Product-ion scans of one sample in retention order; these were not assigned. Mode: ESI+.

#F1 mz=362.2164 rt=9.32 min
mz	I(rel) (%)
97.083	11
99.080	22
101.096	14
111.151	12
113.143	25
115.044	13
123.134	14
125.157	4
131.043	4
137.100	4
141.187	5
157.166	10
232.166	8
243.236	5
302.140	9
303.171	4
326.394	7
327.328	4
343.426	5
344.260	32
345.124	100

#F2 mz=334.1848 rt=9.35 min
mz	I(rel) (%)
57.001	4
97.066	35
113.042	25
115.056	18
123.135	4
125.108	6
135.145	6
137.149	7
141.171	13
149.122	14
153.170	7
157.158	19
169.091	52
171.110	35
173.205	8
186.178	4
193.195	4
204.130	15
207.075	5
215.049	7
225.178	5
227.217	5
263.952	5
267.204	5
271.234	15
274.206	14
289.294	13
292.223	13
299.032	21
306.262	9
316.259	100
317.142	83

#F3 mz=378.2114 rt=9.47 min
mz	I(rel) (%)
96.043	7
101.117	34
109.131	13
111.066	48
115.111	48
123.125	42
131.152	7
139.086	9
139.922	8
141.169	34
142.160	14
153.075	8
157.107	54
164.184	9
169.151	8
171.107	11
177.154	10
195.163	8
217.205	7
231.124	15
237.158	8
248.149	45
261.190	9
290.286	9
304.280	12
311.285	8
316.811	9
318.183	13
320.231	7
327.225	9
332.165	17
343.270	22
359.326	26
360.351	100
361.319	85
369.335	12

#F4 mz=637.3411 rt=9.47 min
mz	I(rel) (%)
165.031	14
241.063	7
297.125	13
353.188	100
525.221	24
581.283	96
637.342	93

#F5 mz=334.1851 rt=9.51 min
mz	I(rel) (%)
97.115	23
99.118	21
101.087	36
109.121	15
111.113	16
113.052	31
115.106	31
121.155	6
123.071	15
125.136	6
131.137	6
137.158	7
139.146	15
149.105	11
151.098	7
152.159	6
153.128	6
157.052	27
165.127	6
167.061	28
169.054	26
171.064	23
181.188	6
204.216	11
205.139	8
209.186	8
238.270	6
271.211	9
274.302	20
276.199	9
283.326	6
290.228	12
299.233	15
315.344	8
316.281	65
317.165	100

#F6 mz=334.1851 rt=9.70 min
mz	I(rel) (%)
95.072	7
97.091	16
99.124	15
101.029	21
109.114	10
113.081	14
123.108	12
127.168	6
131.055	5
137.089	5
139.155	5
141.144	8
149.118	14
155.131	6
156.058	4
157.135	24
167.118	16
169.154	17
171.177	16
177.199	5
187.106	10
193.190	5
204.194	7
236.094	5
238.275	5
243.250	4
257.192	5
271.214	9
274.007	20
276.144	4
283.094	4
298.078	12
299.233	13
306.327	11
316.218	68
317.241	100

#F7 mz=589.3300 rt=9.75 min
mz	I(rel) (%)
181.190	10
229.155	9
253.202	8
273.222	9
311.077	10
341.220	8
343.244	7
383.286	8
399.270	11
401.415	15
415.270	11
457.344	15
459.347	51
473.282	8
475.031	8
485.321	13
489.493	9
501.338	30
513.286	8
515.374	12
527.425	13
528.535	11
529.269	32
530.712	11
531.481	26
543.493	12
544.844	7
545.550	13
553.449	22
554.501	18
557.353	8
559.172	7
570.615	22
571.399	100
572.366	37
580.451	9

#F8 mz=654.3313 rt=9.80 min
mz	I(rel) (%)
329.096	5
393.088	4
541.156	7
542.159	27
597.220	7
598.223	50
637.305	100

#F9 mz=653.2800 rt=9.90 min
mz	I(rel) (%)
329.097	16
409.064	15
485.095	4
541.157	55
597.220	100
653.283	43

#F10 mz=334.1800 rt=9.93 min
mz	I(rel) (%)
85.091	7
97.090	32
99.029	16
101.049	35
109.083	22
111.037	15
115.080	31
123.019	11
123.837	4
125.106	5
131.071	13
138.997	12
149.082	12
149.899	10
153.025	6
155.172	5
157.146	11
167.048	20
169.047	26
171.048	22
173.081	7
187.206	13
191.931	6
201.179	5
204.190	13
216.096	6
257.127	7
262.276	4
274.210	21
276.285	5
288.184	8
290.311	5
298.781	26
306.203	4
316.186	82
317.247	100

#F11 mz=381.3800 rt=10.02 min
mz	I(rel) (%)
109.101	1
123.042	1
123.117	1
179.105	1
193.084	1
209.078	1
267.120	2
293.136	1
321.168	1
363.325	1
381.384	100

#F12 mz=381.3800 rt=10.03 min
mz	I(rel) (%)
123.148	7
137.143	5
193.155	7
195.242	6
209.126	10
223.024	4
251.182	8
265.205	5
267.114	10
281.122	8
293.144	15
321.286	21
323.254	5
335.263	14
345.289	17
363.242	100

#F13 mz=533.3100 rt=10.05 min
mz	I(rel) (%)
123.112	8
255.091	5
259.275	4
269.248	5
289.222	4
327.297	4
337.226	5
343.260	6
360.402	5
361.204	6
363.375	6
374.655	5
401.220	8
403.279	28
419.294	8
433.390	6
439.235	6
445.264	16
457.484	4
459.348	8
471.448	8
472.823	4
473.444	20
475.392	15
477.330	4
487.419	6
488.722	4
489.419	6
497.353	17
498.379	19
514.548	13
515.465	100
516.407	30
524.852	30

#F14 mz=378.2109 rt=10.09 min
mz	I(rel) (%)
83.111	9
95.081	19
97.018	61
97.970	10
110.125	12
115.112	48
121.080	14
123.163	60
125.131	13
131.123	16
139.144	13
141.137	27
142.142	23
157.175	57
159.139	10
195.152	9
220.041	10
231.237	15
248.260	53
282.036	9
290.351	13
297.066	10
314.754	9
318.208	34
319.288	14
320.328	9
321.857	11
327.388	13
330.046	10
332.276	8
336.122	13
342.372	33
343.265	22
350.339	8
360.321	100
361.309	77

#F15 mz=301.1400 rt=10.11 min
mz	I(rel) (%)
113.038	6
137.007	6
139.139	6
151.093	4
153.140	5
155.146	14
167.148	4
169.129	5
171.167	5
175.169	5
177.120	6
183.141	5
185.011	4
193.215	8
197.151	6
201.136	6
205.107	5
213.123	17
217.256	4
227.244	8
229.158	5
235.187	5
241.111	23
243.048	10
245.053	9
255.201	20
259.108	16
265.248	6
273.338	7
283.127	100
284.181	25

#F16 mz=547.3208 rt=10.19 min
mz	I(rel) (%)
123.113	6
255.227	4
309.232	7
311.252	7
331.174	5
373.369	6
389.370	6
401.327	6
417.304	22
427.214	4
459.416	10
471.435	6
473.315	9
485.393	7
487.161	17
488.132	4
489.307	17
501.470	7
503.382	8
511.440	8
512.357	12
528.810	22
529.486	100
530.487	59
536.500	5

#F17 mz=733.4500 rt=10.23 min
mz	I(rel) (%)
333.106	13
389.365	14
415.214	18
417.326	18
431.388	19
463.280	13
471.361	14
489.390	18
501.453	19
503.359	17
515.365	19
517.399	15
543.323	14
545.304	13
547.401	19
573.435	14
601.531	18
603.430	100
617.549	21
621.303	15
635.390	15
645.377	37
648.027	13
659.484	18
666.537	17
671.687	18
673.646	47
675.498	40
687.449	24
697.573	15
698.443	27
699.630	13
715.055	36
715.682	90
716.579	89
724.874	21

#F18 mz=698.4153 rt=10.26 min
mz	I(rel) (%)
191.109	6
452.213	19
508.307	34
586.374	10
641.786	6
642.445	100

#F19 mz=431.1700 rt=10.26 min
mz	I(rel) (%)
98.984	5
147.117	10
161.036	94
179.047	33
225.008	17
243.018	15
311.294	18
312.298	6
319.050	7
375.112	13
431.173	100

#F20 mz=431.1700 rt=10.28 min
mz	I(rel) (%)
123.121	6
137.111	5
161.064	53
179.077	14
211.139	5
215.214	5
225.093	26
255.156	7
271.219	7
281.042	6
283.191	6
297.242	9
301.170	5
311.278	67
312.315	16
319.049	27
320.869	12
327.191	5
335.168	21
343.084	16
345.109	6
355.163	7
357.171	12
371.005	19
373.179	15
375.189	90
377.251	5
385.287	13
386.394	5
395.251	13
399.294	5
403.359	5
412.455	15
413.308	100
414.257	46
422.389	11

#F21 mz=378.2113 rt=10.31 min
mz	I(rel) (%)
97.104	42
99.025	68
101.050	29
109.077	15
110.145	7
111.138	56
113.087	51
115.061	76
121.151	8
123.156	44
125.064	13
131.134	9
137.098	13
141.151	36
155.022	15
157.070	36
163.078	8
171.167	10
197.177	7
231.163	14
243.019	10
248.236	53
272.778	7
289.205	7
290.167	13
301.270	7
311.319	7
318.079	14
319.289	9
327.125	14
335.382	11
340.910	8
342.320	9
343.313	24
360.270	100
361.228	79

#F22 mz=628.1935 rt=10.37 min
mz	I(rel) (%)
207.021	5
223.037	41
241.056	4
297.168	5
325.198	4
355.210	19
371.125	100
389.250	5
395.347	4
445.105	35
497.307	9
498.351	4
553.419	4
567.419	7
569.484	6
570.379	4
593.204	41
609.434	8
610.537	22
611.560	30

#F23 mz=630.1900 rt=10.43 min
mz	I(rel) (%)
207.093	7
209.137	4
223.129	59
224.025	17
225.082	33
227.087	5
297.104	6
299.231	5
355.235	7
356.311	5
357.111	13
371.162	56
372.164	37
373.105	100
390.692	5
445.185	12
446.217	6
447.241	48
500.394	4
593.864	8
595.234	68
611.858	8
612.841	39
613.651	15

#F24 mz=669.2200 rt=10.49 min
mz	I(rel) (%)
195.014	16
251.147	24
263.092	14
281.185	15
295.141	23
307.245	14
309.203	33
325.090	18
339.249	25
367.237	15
381.232	23
407.233	15
411.299	18
425.247	17
439.148	18
447.288	16
465.365	13
481.375	14
497.337	15
513.232	15
523.274	17
525.397	16
535.619	15
539.328	83
581.381	14
597.432	13
609.232	50
611.388	31
613.256	21
623.423	15
625.395	17
633.420	18
634.464	17
639.421	17
651.445	100
652.574	20

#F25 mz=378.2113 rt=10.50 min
mz	I(rel) (%)
91.076	7
95.100	17
109.143	7
111.097	27
113.065	60
115.145	45
123.133	23
125.147	7
137.124	7
141.100	26
155.182	19
157.052	48
171.208	17
179.139	5
191.197	7
195.219	6
229.217	6
231.202	12
246.995	7
248.229	39
250.774	7
271.342	5
289.240	8
311.070	9
315.347	6
318.343	23
319.248	10
334.334	9
342.304	17
343.283	20
355.135	8
359.404	30
360.320	100
361.197	82
363.376	8
369.149	6

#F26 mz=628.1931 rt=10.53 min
mz	I(rel) (%)
207.051	5
223.093	55
355.127	16
371.145	100
389.102	10
445.140	35
592.093	4
593.217	56
609.277	4
610.578	10
611.445	13

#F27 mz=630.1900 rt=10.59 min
mz	I(rel) (%)
223.072	20
224.199	11
268.158	13
309.366	13
311.139	11
325.156	11
327.209	16
341.363	25
357.126	12
371.074	36
372.102	27
373.139	62
383.157	19
385.232	15
401.182	15
415.400	11
423.285	15
440.514	13
447.179	21
457.129	14
497.684	26
499.393	13
500.284	16
516.373	11
541.430	27
552.856	15
567.211	20
570.197	18
571.667	16
572.446	23
577.359	12
593.988	12
595.274	98
611.672	42
612.629	100
613.347	67

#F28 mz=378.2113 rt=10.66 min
mz	I(rel) (%)
87.093	5
97.124	35
99.051	65
109.091	19
111.101	34
113.130	35
117.054	5
123.112	28
137.121	16
139.119	8
141.073	51
142.168	14
151.098	9
155.128	7
157.054	35
159.183	14
163.175	6
167.109	5
174.116	6
191.171	10
203.239	5
231.126	10
246.226	7
248.161	37
295.078	5
315.214	9
318.215	21
319.133	6
320.386	8
332.324	7
343.209	20
358.729	5
359.405	21
360.320	100
361.159	91
361.882	8

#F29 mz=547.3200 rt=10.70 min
mz	I(rel) (%)
123.066	5
209.216	4
211.166	5
245.138	5
255.249	5
263.164	4
289.146	6
311.244	12
313.254	7
335.265	5
343.327	4
361.066	6
374.251	6
403.130	5
415.314	4
417.191	29
419.145	4
427.319	5
445.231	4
447.316	5
453.339	5
459.279	10
473.407	6
485.402	7
486.448	6
487.372	20
489.317	14
499.115	4
500.129	4
501.418	9
503.433	5
511.261	17
512.298	8
528.500	10
529.416	100
530.321	57

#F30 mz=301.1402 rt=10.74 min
mz	I(rel) (%)
113.131	5
123.140	4
137.147	4
169.210	4
173.191	6
177.140	7
182.958	5
189.026	8
191.217	5
193.018	4
195.225	12
197.185	7
199.219	5
201.137	9
203.171	11
207.214	6
209.029	4
213.086	28
225.199	5
227.281	18
237.277	5
240.272	57
241.123	24
242.185	4
243.225	13
245.225	10
255.282	11
257.214	9
259.167	5
265.258	10
269.165	5
273.320	13
283.271	100
284.256	30

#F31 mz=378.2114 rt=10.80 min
mz	I(rel) (%)
95.128	19
101.097	33
109.140	10
111.151	22
113.152	38
115.100	73
124.047	10
131.128	8
138.054	6
139.131	11
141.101	30
142.128	11
155.029	24
157.053	34
159.160	10
171.209	8
179.209	7
181.160	12
191.230	8
219.255	7
220.196	9
231.110	12
247.222	14
248.168	40
262.230	13
287.178	8
288.278	6
290.328	15
301.209	8
304.233	8
318.205	45
320.283	11
343.302	28
360.314	100
361.269	96
363.383	9

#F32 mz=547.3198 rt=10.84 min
mz	I(rel) (%)
123.128	6
237.284	10
311.212	13
326.981	4
335.377	4
343.261	5
357.095	5
359.298	6
361.122	5
415.272	4
417.270	20
447.394	4
458.868	5
459.537	14
473.319	9
487.232	30
489.345	16
501.366	10
503.334	9
511.450	10
512.494	15
515.404	5
528.399	12
529.431	100
530.424	56
538.738	5

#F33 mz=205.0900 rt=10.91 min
mz	I(rel) (%)
123.111	5
135.096	19
145.141	16
149.043	100
159.111	7
161.178	8
164.067	6
187.188	54

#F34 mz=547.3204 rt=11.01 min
mz	I(rel) (%)
135.146	5
219.215	7
237.206	28
269.157	6
275.113	4
293.320	6
311.296	12
343.313	5
361.211	5
387.352	4
403.437	4
417.262	24
427.247	4
433.278	4
435.292	4
459.292	11
471.208	8
473.339	8
475.274	5
485.497	7
486.325	5
487.311	21
489.284	19
501.509	10
502.611	4
503.239	11
511.329	12
512.375	13
528.519	20
529.445	100
530.429	48
538.110	5

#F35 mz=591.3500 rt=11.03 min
mz	I(rel) (%)
255.142	4
329.216	4
361.106	4
391.199	6
401.266	5
403.318	5
405.260	6
417.427	7
421.256	6
433.267	5
435.139	4
445.327	7
461.285	24
477.352	4
489.345	6
503.496	7
515.209	8
517.372	9
528.558	5
529.552	8
531.267	23
533.314	22
545.474	7
547.188	9
555.510	10
556.310	7
559.465	5
573.338	100
574.429	60

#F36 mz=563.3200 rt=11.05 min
mz	I(rel) (%)
123.101	8
169.138	6
270.290	7
275.180	5
313.223	6
361.249	7
363.232	6
372.997	5
377.303	6
379.316	6
405.170	6
417.278	6
419.246	5
433.334	24
437.082	5
447.285	6
449.304	5
463.281	7
465.017	7
475.243	21
485.465	8
487.384	6
489.295	7
501.742	11
503.320	30
505.342	19
517.424	11
519.201	10
521.330	7
527.425	18
528.363	14
533.346	6
544.451	23
545.378	100
546.397	25
554.758	6

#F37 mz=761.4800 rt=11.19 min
mz	I(rel) (%)
203.177	6
219.117	100
485.308	4
576.276	7
631.436	14
632.352	8
688.322	17
701.590	6
742.952	5
743.559	13
744.485	27

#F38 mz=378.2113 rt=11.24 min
mz	I(rel) (%)
95.111	21
97.096	33
98.991	44
109.147	13
113.148	37
121.106	7
123.142	26
125.069	10
137.167	16
139.108	11
141.128	39
142.129	9
153.108	8
155.152	7
157.080	43
167.101	7
171.217	9
173.208	7
231.156	14
248.255	47
277.246	6
278.213	8
285.242	5
287.210	8
290.299	7
295.323	11
300.948	7
318.209	17
331.389	5
332.251	6
334.404	8
336.239	7
343.203	10
359.388	25
360.253	100
361.182	59

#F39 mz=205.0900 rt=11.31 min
mz	I(rel) (%)
111.150	7
123.146	11
131.089	4
135.100	27
145.124	9
147.180	17
149.020	100
159.190	16
161.137	14
163.169	55
177.109	44
187.187	95
193.971	4

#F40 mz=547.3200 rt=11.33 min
mz	I(rel) (%)
177.168	4
267.252	4
309.282	5
311.219	9
341.195	4
375.288	5
403.336	5
405.377	5
415.460	6
417.249	21
433.286	9
447.250	6
459.275	13
470.408	5
471.348	6
473.423	5
485.494	9
487.449	24
489.152	20
501.448	8
503.511	4
511.456	7
512.362	10
528.570	12
529.445	100
530.387	41

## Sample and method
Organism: Homo sapiens
Instrument: LTQ Orbitrap Velos
Sample: method: lipidomics LC-MS/MS positive mode, LTQ Orbitrap Velos; extract: chloroform/methanol lipid phase (MPLEx); time: 48 h; material: hepatocarcinoma cell line cells; treatment: Ebola virus infection
Dataset: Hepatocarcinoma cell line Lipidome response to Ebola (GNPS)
